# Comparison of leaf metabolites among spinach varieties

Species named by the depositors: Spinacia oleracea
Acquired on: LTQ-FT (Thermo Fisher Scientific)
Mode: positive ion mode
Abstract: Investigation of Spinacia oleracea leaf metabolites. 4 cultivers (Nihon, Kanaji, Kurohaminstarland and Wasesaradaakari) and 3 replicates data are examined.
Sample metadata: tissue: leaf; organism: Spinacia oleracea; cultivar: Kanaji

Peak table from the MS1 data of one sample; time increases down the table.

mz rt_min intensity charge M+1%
1279.210 43.41 1.6e4 - -
782.593 43.41 1.0e4 - -
392.302 43.41 7.2e3 - -
378.042 43.43 1.9e4 - -
260.186 43.43 1.3e4 - -
1390.837 43.43 1.1e4 - -
488.773 43.46 2.5e4 - -
335.258 43.46 1.6e4 - -
188.019 43.46 1.6e4 - -
957.627 43.48 1.7e4 - -
1140.659 43.48 1.5e4 - -
776.509 43.48 1.1e4 - -
389.260 43.51 3.1e4 2 48
1495.711 43.51 2.3e4 - -
306.742 43.51 1.6e4 - -
786.556 43.51 1.3e4 - -
654.510 43.53 3.6e4 - -
853.476 43.58 1.5e4 - -
260.178 43.58 1.2e4 - -
595.473 43.60 1.2e4 - -
781.455 43.60 6.2e3 - -
389.271 43.63 4.6e4 2 31
488.271 43.63 4.6e4 - -
390.780 43.63 3.6e4 - -
784.618 43.63 2.4e4 - -
381.036 43.63 2.1e4 - -
775.502 43.63 1.8e4 - -
609.265 43.65 2.0e4 - -
1120.730 43.65 1.7e4 - -
940.601 43.65 1.3e4 - -
969.636 43.65 1.3e4 - -
760.575 43.65 1.0e4 - -
784.522 43.68 1.9e4 - -
754.540 43.68 1.8e4 - -
392.284 43.68 1.4e4 - -
779.591 43.68 6.8e3 - -
378.046 43.68 6.7e3 - -
1387.821 43.70 1.0e4 - -
780.425 43.70 8.7e3 - -
784.503 43.70 7.1e3 - -
